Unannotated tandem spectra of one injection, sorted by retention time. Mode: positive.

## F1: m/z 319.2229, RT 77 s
> 141.9756 ... 104
> 152.9932 ... 73
> 162.9715 ... 999
> 163.9736 ... 129
> 180.9828 ... 208
> 198.9924 ... 90
> 206.1935 ... 75
> 240.9875 ... 502
> 241.9844 ... 83
> 242.9843 ... 98
> 258.9991 ... 121
> 271.0070 ... 77
> 317.2216 ... 102
> 319.2205 ... 165

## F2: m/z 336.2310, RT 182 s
> 101.9497 ... 131
> 105.0713 ... 88
> 110.0693 ... 90
> 116.1073 ... 95
> 186.0862 ... 86
> 189.1395 ... 93
> 195.1175 ... 93
> 197.9720 ... 148
> 207.0432 ... 97
> 215.1163 ... 93
> 217.1528 ... 90
> 293.2608 ... 104
> 334.2008 ... 135
> 336.2332 ... 999

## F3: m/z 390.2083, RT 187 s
> 105.0699 ... 70
> 131.0891 ... 42
> 145.1042 ... 53
> 147.0817 ... 56
> 159.1169 ... 54
> 169.1007 ... 71
> 172.1132 ... 51
> 194.0938 ... 49
> 358.2220 ... 251
> 360.1988 ... 70
> 374.2130 ... 50
> 376.2306 ... 999
> 388.2102 ... 57
> 390.2127 ... 144

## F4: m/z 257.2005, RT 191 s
> 96.0706 ... 96
> 105.0690 ... 186
> 135.0823 ... 63
> 135.8676 ... 68
> 153.0526 ... 73
> 154.1428 ... 66
> 179.1006 ... 85
> 187.1217 ... 253
> 207.1181 ... 64
> 216.9479 ... 64
> 218.9901 ... 77
> 240.1604 ... 70
> 240.2066 ... 66
> 257.1993 ... 999

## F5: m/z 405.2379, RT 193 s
> 111.0462 ... 139
> 151.0771 ... 251
> 192.1041 ... 158
> 264.1613 ... 239
> 277.1166 ... 135
> 292.1559 ... 631
> 293.1549 ... 149
> 295.1347 ... 143
> 301.1362 ... 143
> 388.1966 ... 372
> 390.2099 ... 183
> 403.1686 ... 168
> 403.2081 ... 141
> 405.2392 ... 999

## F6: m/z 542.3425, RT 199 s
> 97.1010 ... 31
> 114.0914 ... 64
> 115.0972 ... 55
> 138.9727 ... 34
> 142.0860 ... 160
> 211.1451 ... 63
> 231.1706 ... 101
> 261.1089 ... 33
> 373.1837 ... 33
> 445.2885 ... 58
> 446.2957 ... 36
> 498.6902 ... 39
> 524.2778 ... 32
> 542.3436 ... 999

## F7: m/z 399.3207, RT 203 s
> 140.1083 ... 80
> 183.1089 ... 92
> 212.1257 ... 108
> 224.1995 ... 111
> 225.2048 ... 86
> 308.1207 ... 101
> 308.2227 ... 322
> 309.2216 ... 133
> 335.1933 ... 80
> 340.2476 ... 999
> 341.2510 ... 235
> 397.1893 ... 244
> 397.3014 ... 263
> 399.3213 ... 952

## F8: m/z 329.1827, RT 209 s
> 105.0701 ... 45
> 181.0759 ... 20
> 199.1612 ... 19
> 202.0845 ... 21
> 223.0983 ... 37
> 229.1315 ... 807
> 230.1365 ... 157
> 273.1232 ... 261
> 274.1219 ... 58
> 309.1746 ... 29
> 313.1389 ... 23
> 327.1589 ... 31
> 327.2486 ... 23
> 329.1842 ... 999

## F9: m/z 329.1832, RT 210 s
> 105.0707 ... 23
> 223.0940 ... 27
> 229.1313 ... 905
> 230.1339 ... 127
> 273.1199 ... 388
> 274.1226 ... 32
> 327.1560 ... 20
> 329.1836 ... 999

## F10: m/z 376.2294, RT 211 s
> 97.0103 ... 40
> 105.0732 ... 31
> 140.0550 ... 26
> 274.1613 ... 59
> 275.1620 ... 58
> 326.1949 ... 62
> 329.2003 ... 28
> 333.1155 ... 25
> 349.2274 ... 29
> 358.2181 ... 999
> 359.2229 ... 229
> 360.2256 ... 77
> 374.2081 ... 25
> 376.2274 ... 155

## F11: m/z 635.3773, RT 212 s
> 207.0717 ... 88
> 229.1298 ... 986
> 230.1339 ... 175
> 273.1214 ... 134
> 288.9243 ... 94
> 328.9587 ... 81
> 329.1820 ... 999
> 330.1851 ... 227
> 382.1920 ... 72
> 437.2239 ... 85
> 573.8589 ... 83
> 608.3177 ... 78
> 632.3287 ... 137
> 633.2679 ... 70

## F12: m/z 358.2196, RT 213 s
> 169.1054 ... 90
> 181.1001 ... 91
> 181.1268 ... 85
> 188.0899 ... 99
> 222.1586 ... 90
> 241.0245 ... 94
> 270.1134 ... 85
> 279.2004 ... 112
> 280.1911 ... 116
> 297.2623 ... 99
> 298.1437 ... 114
> 326.1927 ... 86
> 356.1819 ... 664
> 358.2201 ... 999

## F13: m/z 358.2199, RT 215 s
> 105.0700 ... 37
> 161.0962 ... 41
> 189.0930 ... 57
> 211.1403 ... 38
> 246.1248 ... 36
> 247.1281 ... 41
> 250.1692 ... 40
> 274.1611 ... 137
> 298.0829 ... 39
> 300.8866 ... 37
> 326.1970 ... 69
> 356.1851 ... 198
> 356.2735 ... 56
> 358.2214 ... 999

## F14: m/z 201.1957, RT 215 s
> 101.0034 ... 65
> 103.9530 ... 84
> 115.9722 ... 68
> 122.9479 ... 75
> 131.1167 ... 66
> 144.1372 ... 82
> 156.0760 ... 66
> 157.9690 ... 79
> 158.9636 ... 84
> 159.0858 ... 73
> 163.1108 ... 77
> 181.0946 ... 79
> 199.1443 ... 70
> 201.1952 ... 999

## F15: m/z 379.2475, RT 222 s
> 107.0872 ... 303
> 137.0532 ... 210
> 159.0842 ... 259
> 173.0990 ... 232
> 179.1101 ... 205
> 183.0471 ... 236
> 198.1345 ... 227
> 243.0589 ... 210
> 254.1864 ... 210
> 327.1027 ... 227
> 331.0887 ... 205
> 360.2527 ... 268
> 377.2290 ... 245
> 379.2486 ... 999

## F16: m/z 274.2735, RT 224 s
> 129.0759 ... 48
> 132.0940 ... 46
> 141.0642 ... 53
> 146.1033 ... 51
> 159.0757 ... 72
> 161.0963 ... 54
> 167.0129 ... 51
> 183.1225 ... 50
> 189.1642 ... 47
> 203.0109 ... 47
> 215.9814 ... 47
> 227.9540 ... 59
> 231.1758 ... 66
> 274.2740 ... 999

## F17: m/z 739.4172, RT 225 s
> 161.1321 ... 163
> 175.1494 ... 206
> 178.0334 ... 442
> 222.0569 ... 381
> 408.2375 ... 164
> 409.2365 ... 164
> 426.2475 ... 180
> 545.3058 ... 362
> 546.3091 ... 163
> 605.3287 ... 506
> 606.3297 ... 283
> 721.4081 ... 263
> 722.4172 ... 154
> 739.4226 ... 999

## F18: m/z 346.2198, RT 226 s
> 91.0542 ... 85
> 107.0689 ... 73
> 109.1029 ... 75
> 147.1224 ... 80
> 152.0513 ... 85
> 167.0724 ... 83
> 184.0534 ... 93
> 215.1812 ... 75
> 245.0829 ... 119
> 260.1331 ... 81
> 269.1684 ... 234
> 315.1628 ... 81
> 344.2628 ... 88
> 346.2218 ... 999

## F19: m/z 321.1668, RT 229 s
> 91.0539 ... 76
> 102.1407 ... 84
> 170.0877 ... 84
> 193.0878 ... 80
> 200.0188 ... 76
> 205.1147 ... 89
> 214.1600 ... 80
> 245.0797 ... 999
> 245.1267 ... 98
> 277.1489 ... 91
> 291.0192 ... 109
> 318.9611 ... 84
> 319.1502 ... 147
> 321.1663 ... 178

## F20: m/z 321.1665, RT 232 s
> 138.0244 ... 36
> 161.0931 ... 36
> 176.1579 ... 41
> 186.0050 ... 36
> 191.1404 ... 42
> 203.1103 ... 45
> 223.1775 ... 35
> 245.0787 ... 999
> 246.0843 ... 111
> 251.0802 ... 47
> 285.0408 ... 36
> 301.2034 ... 54
> 319.2219 ... 46
> 321.1685 ... 301

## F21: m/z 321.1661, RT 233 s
> 105.0750 ... 50
> 142.0802 ... 42
> 158.0492 ... 44
> 207.0835 ... 53
> 212.1493 ... 55
> 231.0325 ... 59
> 233.1945 ... 44
> 245.0799 ... 999
> 246.0797 ... 109
> 251.0737 ... 88
> 279.8927 ... 44
> 283.2089 ... 43
> 301.2198 ... 75
> 321.1678 ... 170

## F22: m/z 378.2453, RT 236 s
> 97.0117 ... 22
> 133.1040 ... 22
> 140.0525 ... 26
> 180.0774 ... 30
> 185.1344 ... 26
> 326.1920 ... 24
> 344.2035 ... 48
> 346.2180 ... 58
> 358.2210 ... 198
> 359.2243 ... 50
> 360.2210 ... 22
> 376.1569 ... 23
> 376.2306 ... 523
> 378.2444 ... 999

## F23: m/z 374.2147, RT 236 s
> 105.0747 ... 312
> 129.0683 ... 484
> 133.0632 ... 270
> 153.0610 ... 427
> 181.0945 ... 302
> 185.0883 ... 281
> 227.1491 ... 276
> 259.1700 ... 260
> 269.9692 ... 260
> 284.8622 ... 312
> 287.1228 ... 297
> 344.2075 ... 552
> 358.2180 ... 884
> 374.2112 ... 999

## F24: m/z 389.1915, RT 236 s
> 165.0610 ... 762
> 166.0661 ... 659
> 191.0671 ... 793
> 192.0939 ... 741
> 207.1119 ... 618
> 214.1073 ... 639
> 232.1043 ... 721
> 239.0969 ... 546
> 285.1425 ... 741
> 293.1500 ... 566
> 346.1623 ... 536
> 358.2184 ... 608
> 374.2056 ... 999
> 389.1897 ... 927

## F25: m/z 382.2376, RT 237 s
> 148.0690 ... 13
> 153.0591 ... 10
> 195.0870 ... 10
> 243.8994 ... 10
> 260.1960 ... 10
> 288.2277 ... 13
> 303.1592 ... 11
> 304.2206 ... 13
> 318.2383 ... 107
> 319.2429 ... 16
> 379.2548 ... 29
> 380.1844 ... 13
> 380.2477 ... 39
> 382.2393 ... 999

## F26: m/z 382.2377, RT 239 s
> 97.0123 ... 13
> 105.0698 ... 29
> 207.1408 ... 19
> 243.9845 ... 15
> 260.2011 ... 25
> 288.2293 ... 19
> 305.1969 ... 14
> 318.2401 ... 143
> 319.2423 ... 55
> 354.9758 ... 14
> 356.1956 ... 15
> 367.2161 ... 14
> 379.2383 ... 19
> 382.2399 ... 999

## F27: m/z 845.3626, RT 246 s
> 289.0627 ... 163
> 321.0932 ... 188
> 341.0965 ... 215
> 355.0815 ... 430
> 357.0782 ... 177
> 373.0927 ... 573
> 375.0872 ... 265
> 436.1359 ... 326
> 437.1390 ... 186
> 438.1324 ... 222
> 454.1472 ... 999
> 455.1474 ... 151
> 456.1466 ... 513
> 457.1521 ... 226

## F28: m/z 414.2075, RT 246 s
> 139.0363 ... 43
> 140.0544 ... 41
> 236.1337 ... 59
> 240.1665 ... 43
> 252.0872 ... 52
> 259.0983 ... 51
> 269.0059 ... 47
> 276.8213 ... 48
> 316.1772 ... 44
> 396.1971 ... 189
> 396.6696 ... 47
> 397.1970 ... 57
> 412.3161 ... 61
> 414.2074 ... 999

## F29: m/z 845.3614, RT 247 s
> 321.0909 ... 146
> 323.0522 ... 143
> 355.0800 ... 222
> 357.0788 ... 357
> 373.0877 ... 449
> 374.0915 ... 161
> 375.0884 ... 142
> 436.1376 ... 420
> 437.1367 ... 262
> 438.1365 ... 205
> 454.1459 ... 999
> 455.1510 ... 306
> 456.1453 ... 404
> 457.1509 ... 161

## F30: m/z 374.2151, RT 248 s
> 107.0891 ... 43
> 137.0418 ... 67
> 142.0325 ... 39
> 142.0989 ... 44
> 150.1020 ... 39
> 171.1195 ... 38
> 191.0616 ... 66
> 227.1401 ... 52
> 228.1501 ... 41
> 242.1064 ... 42
> 274.1195 ... 64
> 297.0252 ... 41
> 342.1841 ... 61
> 374.2145 ... 999

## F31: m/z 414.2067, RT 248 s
> 93.0340 ... 38
> 173.0228 ... 36
> 173.0490 ... 36
> 205.1060 ... 38
> 208.1155 ... 67
> 218.0885 ... 34
> 220.0516 ... 54
> 293.1788 ... 45
> 333.1449 ... 48
> 396.1985 ... 165
> 397.2023 ... 43
> 398.2176 ... 40
> 399.1977 ... 37
> 414.2070 ... 999

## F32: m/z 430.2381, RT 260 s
> 119.0879 ... 82
> 120.0869 ... 32
> 135.0821 ... 33
> 188.1035 ... 37
> 225.2216 ... 33
> 226.9525 ... 37
> 330.1730 ... 46
> 366.2457 ... 102
> 384.2144 ... 32
> 400.2088 ... 39
> 411.0960 ... 32
> 428.1848 ... 66
> 428.2722 ... 44
> 430.2383 ... 999

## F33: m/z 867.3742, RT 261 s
> 198.0700 ... 53
> 207.0633 ... 70
> 277.1455 ... 52
> 297.1113 ... 67
> 323.9712 ... 49
> 354.1998 ... 56
> 356.1240 ... 78
> 437.1900 ... 143
> 453.1672 ... 999
> 454.1709 ... 262
> 455.1697 ... 111
> 495.1412 ... 57
> 681.1377 ... 52
> 786.6128 ... 64

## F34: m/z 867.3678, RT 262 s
> 302.1136 ... 81
> 357.1127 ... 67
> 429.2995 ... 61
> 437.1952 ... 54
> 452.2758 ... 58
> 453.1670 ... 999
> 454.1678 ... 350
> 455.1676 ... 81
> 456.1602 ... 107
> 486.1348 ... 57
> 516.1483 ... 60
> 662.2182 ... 57
> 676.7559 ... 61
> 816.8918 ... 66

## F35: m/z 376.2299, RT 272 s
> 99.0268 ... 54
> 146.1200 ... 53
> 152.0552 ... 84
> 163.0726 ... 70
> 191.0664 ... 90
> 203.1525 ... 56
> 207.1520 ... 53
> 279.1968 ... 67
> 285.2344 ... 75
> 344.2052 ... 149
> 345.2008 ... 86
> 358.2175 ... 116
> 374.2146 ... 56
> 376.2321 ... 999

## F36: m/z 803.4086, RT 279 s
> 225.1265 ... 57
> 428.2631 ... 49
> 437.1894 ... 91
> 438.1955 ... 59
> 462.8773 ... 50
> 567.2856 ... 327
> 568.2946 ... 104
> 628.3145 ... 49
> 672.4302 ... 54
> 683.3744 ... 134
> 684.3848 ... 99
> 686.3728 ... 85
> 801.4711 ... 63
> 803.4115 ... 999

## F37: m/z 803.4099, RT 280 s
> 432.2407 ... 52
> 437.1874 ... 51
> 467.2332 ... 51
> 505.2856 ... 51
> 549.2802 ... 51
> 567.2827 ... 203
> 568.2869 ... 77
> 627.3041 ... 133
> 683.3707 ... 119
> 684.3737 ... 81
> 685.3806 ... 68
> 743.3871 ... 56
> 801.4924 ... 49
> 803.4100 ... 999

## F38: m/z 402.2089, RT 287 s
> 117.0887 ... 169
> 139.0738 ... 206
> 176.1172 ... 121
> 183.0875 ... 119
> 314.1629 ... 134
> 344.6720 ... 126
> 356.1682 ... 128
> 360.2148 ... 121
> 363.1913 ... 295
> 363.6996 ... 186
> 372.1980 ... 258
> 393.2090 ... 186
> 393.7074 ... 180
> 402.2099 ... 999

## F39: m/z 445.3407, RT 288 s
> 105.0702 ... 80
> 144.0489 ... 110
> 175.1081 ... 79
> 204.0636 ... 130
> 245.9096 ... 87
> 247.2179 ... 156
> 341.1745 ... 87
> 367.8858 ... 97
> 404.1407 ... 89
> 405.2658 ... 85
> 410.2937 ... 84
> 431.3392 ... 85
> 443.3051 ... 84
> 445.3422 ... 999

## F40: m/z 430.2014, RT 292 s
> 146.0650 ... 50
> 158.0619 ... 55
> 187.1007 ... 55
> 236.0447 ... 85
> 283.1682 ... 62
> 285.2326 ... 54
> 301.1768 ... 331
> 302.1790 ... 96
> 345.1678 ... 62
> 366.2013 ... 127
> 384.2146 ... 401
> 385.2180 ... 155
> 399.2588 ... 113
> 430.2021 ... 999

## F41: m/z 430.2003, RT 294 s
> 188.0819 ... 68
> 236.0428 ... 71
> 236.2064 ... 58
> 283.1678 ... 166
> 301.1788 ... 160
> 302.1792 ... 80
> 349.1968 ... 130
> 364.2189 ... 63
> 366.2034 ... 148
> 384.2134 ... 137
> 399.2605 ... 94
> 412.1891 ... 97
> 428.1982 ... 72
> 430.2031 ... 999

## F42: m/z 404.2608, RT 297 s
> 93.0723 ... 90
> 178.0645 ... 141
> 217.1173 ... 94
> 260.1094 ... 96
> 274.1908 ... 92
> 305.6902 ... 111
> 372.1575 ... 92
> 372.2343 ... 130
> 374.1876 ... 94
> 377.6877 ... 100
> 390.2088 ... 111
> 401.2321 ... 90
> 402.2098 ... 148
> 404.2608 ... 999

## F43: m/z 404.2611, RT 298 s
> 103.9468 ... 52
> 113.0437 ... 57
> 117.0699 ... 56
> 131.0915 ... 61
> 140.0528 ... 161
> 182.0680 ... 54
> 184.9583 ... 51
> 244.1053 ... 53
> 250.9061 ... 51
> 273.1537 ... 58
> 279.1866 ... 52
> 363.1894 ... 62
> 372.2291 ... 60
> 404.2617 ... 999

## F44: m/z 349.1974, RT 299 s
> 115.0523 ... 104
> 133.0264 ... 95
> 135.0542 ... 86
> 137.0693 ... 95
> 166.0468 ... 97
> 169.0973 ... 104
> 189.1228 ... 89
> 191.1042 ... 100
> 195.0311 ... 84
> 224.0668 ... 89
> 235.1676 ... 89
> 286.1938 ... 89
> 329.1427 ... 86
> 349.1982 ... 999

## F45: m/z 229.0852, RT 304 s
> 97.0992 ... 92
> 128.8271 ... 133
> 135.1421 ... 88
> 151.0379 ... 429
> 155.0868 ... 97
> 165.0558 ... 99
> 169.0766 ... 95
> 179.0619 ... 88
> 186.1240 ... 90
> 202.1182 ... 118
> 204.9748 ... 86
> 212.2031 ... 163
> 227.1508 ... 90
> 229.0848 ... 999

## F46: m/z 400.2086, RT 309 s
> 136.1180 ... 59
> 155.1102 ... 60
> 203.0901 ... 85
> 242.1743 ... 80
> 300.1528 ... 109
> 302.1422 ... 66
> 318.1631 ... 64
> 319.1502 ... 106
> 336.2839 ... 62
> 367.6754 ... 61
> 382.1953 ... 141
> 383.2060 ... 64
> 398.2305 ... 151
> 400.2088 ... 999

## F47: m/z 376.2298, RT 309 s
> 128.0637 ... 82
> 137.0927 ... 86
> 143.0734 ... 154
> 161.0950 ... 84
> 185.1019 ... 97
> 192.0768 ... 101
> 284.1606 ... 94
> 302.1756 ... 90
> 307.8763 ... 88
> 333.1851 ... 82
> 344.2058 ... 114
> 359.1237 ... 94
> 374.2129 ... 172
> 376.2295 ... 999

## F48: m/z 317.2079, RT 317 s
> 121.0750 ... 86
> 143.0903 ... 65
> 149.0970 ... 73
> 211.1187 ... 70
> 213.1246 ... 62
> 214.9824 ... 62
> 279.2374 ... 74
> 299.2030 ... 247
> 301.2172 ... 73
> 309.3454 ... 80
> 315.1554 ... 140
> 315.1973 ... 171
> 315.2649 ... 70
> 317.2094 ... 999

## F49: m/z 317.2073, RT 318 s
> 135.1259 ... 51
> 166.9972 ... 53
> 187.1404 ... 54
> 199.8947 ... 65
> 219.1117 ... 55
> 260.9159 ... 50
> 269.1881 ... 57
> 279.2199 ... 68
> 291.9362 ... 51
> 299.1999 ... 99
> 308.6715 ... 52
> 315.1930 ... 103
> 315.2213 ... 117
> 317.2092 ... 999

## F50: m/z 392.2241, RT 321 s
> 154.0708 ... 119
> 205.0857 ... 118
> 208.0766 ... 93
> 209.1419 ... 93
> 249.1093 ... 105
> 324.1787 ... 92
> 342.1872 ... 135
> 343.1938 ... 135
> 360.1965 ... 124
> 374.2139 ... 461
> 375.2177 ... 299
> 390.2048 ... 124
> 390.2613 ... 149
> 392.2243 ... 999

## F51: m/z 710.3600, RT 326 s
> 284.0852 ... 15
> 361.1668 ... 22
> 363.2205 ... 11
> 397.1716 ... 14
> 401.1813 ... 11
> 485.7971 ... 10
> 498.2091 ... 78
> 499.2089 ... 29
> 500.2195 ... 13
> 593.2776 ... 25
> 611.2957 ... 11
> 612.2961 ... 27
> 638.3427 ... 10
> 710.3622 ... 999

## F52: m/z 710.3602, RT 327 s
> 226.9509 ... 11
> 265.1254 ... 9
> 397.1783 ... 11
> 401.1554 ... 9
> 496.2387 ... 17
> 498.2103 ... 131
> 499.2149 ... 37
> 502.2230 ... 10
> 593.2814 ... 34
> 594.2911 ... 12
> 611.2939 ... 46
> 612.2996 ... 11
> 662.6024 ... 9
> 710.3639 ... 999

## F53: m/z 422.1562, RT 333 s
> 133.0633 ... 87
> 136.1250 ... 89
> 161.1391 ... 94
> 182.0614 ... 86
> 193.1099 ... 110
> 229.1483 ... 96
> 276.1108 ... 89
> 305.0958 ... 84
> 308.1068 ... 87
> 309.2018 ... 228
> 341.0988 ... 93
> 348.1798 ... 98
> 391.2148 ... 93
> 422.1578 ... 999

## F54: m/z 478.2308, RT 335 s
> 133.0976 ... 42
> 239.1003 ... 44
> 296.8880 ... 42
> 352.1124 ... 40
> 369.1650 ... 45
> 384.2179 ... 53
> 401.1765 ... 38
> 446.1920 ... 43
> 446.2256 ... 47
> 447.2310 ... 39
> 466.7678 ... 45
> 466.8409 ... 39
> 476.2931 ... 43
> 478.2317 ... 999

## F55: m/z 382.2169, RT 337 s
> 120.0502 ... 65
> 147.0797 ... 69
> 182.0392 ... 63
> 184.1182 ... 60
> 188.1505 ... 72
> 199.0214 ... 63
> 204.1388 ... 92
> 232.1476 ... 77
> 242.1110 ... 63
> 268.2398 ... 88
> 278.0550 ... 74
> 306.1859 ... 74
> 365.2041 ... 66
> 382.2204 ... 999

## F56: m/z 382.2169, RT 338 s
> 129.0697 ... 60
> 159.0824 ... 51
> 179.0763 ... 66
> 183.1395 ... 55
> 200.0535 ... 60
> 203.9031 ... 51
> 213.2182 ... 65
> 230.1146 ... 61
> 244.1036 ... 65
> 303.1674 ... 60
> 346.2419 ... 57
> 368.2308 ... 58
> 376.2872 ... 76
> 382.2202 ... 999

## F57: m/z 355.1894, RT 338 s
> 105.0705 ... 465
> 128.0609 ... 477
> 129.0719 ... 465
> 149.0512 ... 522
> 152.0501 ... 488
> 156.1016 ... 658
> 176.9995 ... 613
> 205.0871 ... 545
> 215.1436 ... 511
> 265.0876 ... 511
> 292.2032 ... 556
> 325.1828 ... 999
> 328.2098 ... 534
> 335.2243 ... 568

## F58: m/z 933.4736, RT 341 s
> 478.2343 ... 999
> 479.2371 ... 270
> 480.2326 ... 316
> 481.2358 ... 67

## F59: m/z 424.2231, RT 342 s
> 154.0683 ... 121
> 155.0236 ... 130
> 182.0633 ... 690
> 183.0641 ... 119
> 218.0598 ... 122
> 276.1068 ... 175
> 294.1151 ... 277
> 297.1491 ... 167
> 309.2039 ... 119
> 341.0992 ... 236
> 342.1053 ... 142
> 343.0975 ... 426
> 422.1571 ... 598
> 424.2185 ... 999

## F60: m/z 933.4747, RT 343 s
> 478.2344 ... 999
> 479.2355 ... 252
> 480.2313 ... 278
> 481.2332 ... 75

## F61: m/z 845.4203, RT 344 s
> 478.2292 ... 143
> 505.2834 ... 157
> 549.2761 ... 140
> 609.2983 ... 385
> 610.2901 ... 216
> 621.3643 ... 152
> 647.3624 ... 92
> 665.3557 ... 171
> 666.3582 ... 105
> 669.3266 ... 101
> 725.3825 ... 398
> 726.3775 ... 152
> 785.4086 ... 107
> 845.4261 ... 999

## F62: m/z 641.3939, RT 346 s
> 205.1235 ... 46
> 206.1272 ... 76
> 207.1002 ... 234
> 229.0815 ... 53
> 247.1303 ... 64
> 287.1597 ... 104
> 315.1921 ... 124
> 316.2004 ... 52
> 331.1866 ... 49
> 333.2034 ... 999
> 334.2050 ... 174
> 337.1756 ... 48
> 355.1868 ... 75
> 639.4003 ... 46

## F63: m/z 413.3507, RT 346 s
> 145.1010 ... 145
> 173.0948 ... 140
> 193.1682 ... 117
> 205.1717 ... 131
> 219.1883 ... 92
> 223.1329 ... 96
> 233.1989 ... 267
> 273.1741 ... 134
> 315.1909 ... 96
> 318.1786 ... 94
> 326.1797 ... 106
> 333.2021 ... 453
> 334.2035 ... 174
> 413.3519 ... 999

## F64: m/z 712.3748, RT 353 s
> 321.1806 ... 102
> 357.1475 ... 145
> 358.1475 ... 106
> 379.1959 ... 108
> 398.2664 ... 450
> 399.2724 ... 230
> 470.2793 ... 108
> 500.2236 ... 170
> 501.2214 ... 113
> 528.2457 ... 111
> 595.2979 ... 140
> 613.3044 ... 154
> 710.3571 ... 323
> 712.3773 ... 999

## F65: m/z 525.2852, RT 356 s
> 184.0717 ... 46
> 405.2085 ... 49
> 410.2569 ... 45
> 420.2298 ... 67
> 421.2433 ... 50
> 434.2419 ... 64
> 437.2307 ... 114
> 438.2258 ... 61
> 496.2762 ... 58
> 497.2558 ... 52
> 507.2722 ... 125
> 508.2817 ... 92
> 510.7720 ... 53
> 525.2864 ... 999

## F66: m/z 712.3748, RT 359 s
> 216.1422 ... 104
> 287.1782 ... 88
> 293.1177 ... 84
> 347.1816 ... 91
> 398.2659 ... 465
> 399.2683 ... 94
> 480.2407 ... 111
> 498.2079 ... 99
> 500.2215 ... 486
> 501.2326 ... 131
> 595.3126 ... 165
> 613.3087 ... 207
> 710.3680 ... 225
> 712.3782 ... 999

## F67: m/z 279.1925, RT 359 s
> 123.1190 ... 94
> 151.1476 ... 154
> 157.1053 ... 79
> 163.1438 ... 75
> 165.1302 ... 74
> 184.1176 ... 75
> 185.1318 ... 74
> 210.1882 ... 84
> 217.1587 ... 82
> 219.1724 ... 90
> 238.1501 ... 82
> 277.1839 ... 146
> 277.2161 ... 211
> 279.1928 ... 999

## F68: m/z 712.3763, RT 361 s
> 184.9803 ... 51
> 287.1244 ... 57
> 301.1808 ... 69
> 452.2631 ... 50
> 480.2457 ... 77
> 500.2231 ... 236
> 501.2464 ... 58
> 541.3234 ... 54
> 570.2799 ... 51
> 595.3030 ... 156
> 612.3047 ... 49
> 613.3139 ... 85
> 710.3663 ... 257
> 712.3782 ... 999

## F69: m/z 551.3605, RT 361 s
> 207.1752 ... 80
> 263.1312 ... 360
> 264.1352 ... 119
> 267.1288 ... 66
> 279.1974 ... 131
> 281.1411 ... 457
> 282.1499 ... 109
> 295.1591 ... 544
> 296.1639 ... 228
> 299.1520 ... 111
> 313.1686 ... 546
> 314.1743 ... 134
> 331.1796 ... 178
> 551.3620 ... 999

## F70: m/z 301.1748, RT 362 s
> 117.0669 ... 60
> 129.0715 ... 62
> 149.0945 ... 50
> 159.1184 ... 56
> 169.1029 ... 50
> 171.1173 ... 47
> 173.1266 ... 80
> 185.0968 ... 54
> 185.1428 ... 80
> 201.1259 ... 89
> 264.2319 ... 57
> 299.1640 ... 57
> 299.2029 ... 128
> 301.1762 ... 999

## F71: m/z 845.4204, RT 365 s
> 301.1741 ... 23
> 591.3918 ... 39
> 603.3597 ... 45
> 604.3591 ... 24
> 633.3308 ... 69
> 634.3396 ... 27
> 665.3625 ... 141
> 666.3622 ... 48
> 667.3628 ... 27
> 681.3528 ... 24
> 725.3820 ... 82
> 726.3843 ... 63
> 785.4003 ... 55
> 845.4246 ... 999

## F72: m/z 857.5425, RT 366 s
> 281.1445 ... 40
> 295.1581 ... 147
> 301.1753 ... 999
> 302.1774 ... 278
> 313.1675 ... 152
> 465.2466 ... 43
> 467.2762 ... 44
> 480.3696 ... 46
> 551.3543 ... 93
> 573.3422 ... 63
> 574.3572 ... 57
> 579.3571 ... 64
> 599.2953 ... 45
> 857.5479 ... 388

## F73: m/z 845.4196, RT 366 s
> 178.0315 ... 34
> 295.1608 ... 33
> 589.3161 ... 39
> 591.3857 ... 31
> 603.3580 ... 42
> 633.3304 ... 55
> 665.3571 ... 156
> 666.3605 ... 76
> 681.3498 ... 46
> 725.3777 ... 123
> 726.3810 ... 43
> 785.4007 ... 68
> 786.3943 ... 22
> 845.4208 ... 999

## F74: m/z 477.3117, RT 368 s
> 93.0514 ... 145
> 106.0763 ... 227
> 121.0508 ... 145
> 132.0964 ... 172
> 135.1169 ... 152
> 158.0342 ... 148
> 213.1797 ... 138
> 295.1525 ... 200
> 311.2595 ... 155
> 345.1749 ... 158
> 365.1462 ... 145
> 375.2018 ... 272
> 475.3277 ... 141
> 477.3144 ... 999

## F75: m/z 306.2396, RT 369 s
> 189.1701 ... 25
> 191.1462 ... 26
> 206.1770 ... 24
> 207.1009 ... 40
> 209.1167 ... 25
> 214.1750 ... 29
> 227.1409 ... 24
> 228.1439 ... 25
> 295.1621 ... 36
> 297.1395 ... 28
> 301.1728 ... 29
> 303.2338 ... 43
> 304.2365 ... 51
> 306.2421 ... 999

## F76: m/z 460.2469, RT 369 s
> 188.1033 ... 60
> 229.1340 ... 41
> 268.1644 ... 59
> 289.6803 ... 41
> 299.1121 ... 41
> 308.1951 ... 50
> 336.2305 ... 68
> 347.2159 ... 41
> 360.2534 ... 41
> 376.2363 ... 50
> 379.1412 ... 47
> 458.2410 ... 68
> 458.3852 ... 123
> 460.2510 ... 999

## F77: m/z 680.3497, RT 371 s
> 149.1283 ... 60
> 301.1786 ... 100
> 309.1174 ... 62
> 367.1585 ... 65
> 371.1603 ... 64
> 384.2418 ... 68
> 466.2343 ... 114
> 482.2152 ... 241
> 482.5778 ... 80
> 483.2158 ... 136
> 575.9496 ... 68
> 581.2804 ... 146
> 582.2858 ... 146
> 680.3511 ... 999

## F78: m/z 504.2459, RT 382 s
> 104.0689 ... 93
> 105.0694 ... 97
> 117.0725 ... 82
> 210.1655 ... 100
> 213.0753 ... 108
> 219.0137 ... 102
> 231.0206 ... 95
> 254.1551 ... 86
> 335.2161 ... 106
> 360.6876 ... 84
> 454.2297 ... 86
> 458.1619 ... 166
> 486.2451 ... 113
> 504.2491 ... 999

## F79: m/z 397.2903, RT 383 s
> 229.0765 ... 81
> 253.1774 ... 71
> 282.2198 ... 93
> 283.1902 ... 107
> 295.1898 ... 246
> 317.2092 ... 103
> 318.2155 ... 92
> 323.2188 ... 99
> 351.1865 ... 100
> 379.2795 ... 154
> 395.2395 ... 205
> 395.2798 ... 96
> 395.3715 ... 84
> 397.2913 ... 999

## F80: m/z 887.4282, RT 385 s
> 162.0730 ... 77
> 217.0886 ... 64
> 243.2174 ... 67
> 371.1685 ... 93
> 546.3052 ... 102
> 547.3079 ... 67
> 606.3119 ... 77
> 630.3698 ... 74
> 647.3488 ... 115
> 707.3671 ... 103
> 767.3975 ... 184
> 827.4244 ... 80
> 867.4314 ... 66
> 887.4324 ... 999

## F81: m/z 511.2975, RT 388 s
> 105.0687 ... 172
> 129.0714 ... 74
> 132.0940 ... 51
> 143.0854 ... 49
> 145.1043 ... 43
> 154.0464 ... 50
> 157.1023 ... 53
> 187.1495 ... 50
> 209.0558 ... 42
> 214.1572 ... 42
> 307.1564 ... 43
> 375.2082 ... 130
> 507.8350 ... 47
> 511.2985 ... 999

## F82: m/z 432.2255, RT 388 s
> 105.0688 ... 56
> 162.1236 ... 54
> 175.0211 ... 64
> 211.1590 ... 82
> 221.0447 ... 61
> 235.0827 ... 55
> 283.1989 ... 61
> 295.1592 ... 55
> 302.1344 ... 59
> 365.1956 ... 55
> 384.1848 ... 57
> 385.2297 ... 60
> 426.7014 ... 64
> 432.2289 ... 999

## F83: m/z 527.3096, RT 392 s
> 105.0697 ... 146
> 143.0853 ... 124
> 198.1568 ... 95
> 203.0986 ... 120
> 203.1542 ... 263
> 204.1466 ... 158
> 223.0939 ... 101
> 249.1395 ... 177
> 269.2012 ... 131
> 270.1983 ... 91
> 358.2152 ... 95
> 525.2250 ... 116
> 525.7661 ... 99
> 527.3135 ... 999

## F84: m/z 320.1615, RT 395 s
> 110.0676 ... 83
> 132.0919 ... 85
> 149.0989 ... 109
> 159.1365 ... 93
> 161.0933 ... 155
> 203.1776 ... 78
> 219.1348 ... 78
> 273.1451 ... 85
> 283.2069 ... 124
> 284.2120 ... 80
> 301.2182 ... 112
> 304.2284 ... 78
> 318.2090 ... 148
> 320.1641 ... 999

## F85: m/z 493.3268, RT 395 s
> 91.0637 ... 73
> 121.0708 ... 74
> 143.0869 ... 67
> 145.1011 ... 105
> 166.0912 ... 79
> 169.1033 ... 90
> 169.1732 ... 103
> 170.1690 ... 67
> 188.0714 ... 69
> 215.1577 ... 157
> 235.1321 ... 70
> 374.9752 ... 69
> 383.3555 ... 76
> 493.3268 ... 999

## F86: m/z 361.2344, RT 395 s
> 139.0695 ... 429
> 152.0534 ... 384
> 180.0869 ... 327
> 190.0955 ... 647
> 199.1466 ... 487
> 207.1012 ... 448
> 215.1053 ... 333
> 215.1667 ... 365
> 230.1311 ... 647
> 246.1631 ... 346
> 329.2273 ... 346
> 359.1703 ... 692
> 359.2212 ... 935
> 361.2366 ... 999

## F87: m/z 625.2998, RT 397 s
> 371.1629 ... 202
> 421.2359 ... 198
> 422.2860 ... 141
> 465.2249 ... 153
> 494.2482 ... 153
> 538.2582 ... 200
> 539.2677 ... 143
> 552.2669 ... 135
> 579.2184 ... 133
> 579.2998 ... 126
> 580.3011 ... 120
> 581.3145 ... 143
> 623.2534 ... 133
> 625.3016 ... 999

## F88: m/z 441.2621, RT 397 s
> 74.9444 ... 86
> 205.0868 ... 126
> 215.1608 ... 97
> 271.1587 ... 106
> 309.6855 ... 86
> 371.1669 ... 110
> 377.1443 ... 90
> 377.7475 ... 85
> 390.0309 ... 86
> 397.9795 ... 85
> 403.2459 ... 86
> 409.2471 ... 94
> 415.0413 ... 85
> 441.2650 ... 999

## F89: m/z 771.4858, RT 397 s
> 203.0625 ... 66
> 207.0926 ... 65
> 214.0645 ... 76
> 244.1188 ... 68
> 250.1197 ... 66
> 315.1771 ... 66
> 344.1632 ... 72
> 373.1660 ... 68
> 398.2376 ... 74
> 456.4048 ... 84
> 665.0912 ... 66
> 728.2943 ... 66
> 734.1498 ... 65
> 771.4864 ... 999

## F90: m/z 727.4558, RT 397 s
> 136.0883 ... 93
> 197.1474 ... 86
> 279.1979 ... 101
> 371.1589 ... 134
> 372.1731 ... 97
> 372.2784 ... 79
> 423.2068 ... 93
> 494.3105 ... 139
> 607.3192 ... 82
> 650.2589 ... 82
> 658.3434 ... 86
> 724.3814 ... 97
> 725.4610 ... 81
> 727.4590 ... 999

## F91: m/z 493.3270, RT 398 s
> 131.0842 ... 22
> 139.1233 ... 23
> 149.0412 ... 21
> 169.1693 ... 76
> 215.1565 ... 42
> 216.1719 ... 33
> 236.2236 ... 22
> 247.1246 ... 30
> 463.2826 ... 25
> 490.2335 ... 169
> 490.2992 ... 27
> 491.2384 ... 151
> 491.3105 ... 36
> 493.3291 ... 999

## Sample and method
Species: Cyanobacteria
Acquired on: maXis
Preparation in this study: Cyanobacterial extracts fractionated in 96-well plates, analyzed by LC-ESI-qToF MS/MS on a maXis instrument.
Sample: method: LC-ESI-qToF MS/MS, maXis
Study: Cyanobacteria
MassIVE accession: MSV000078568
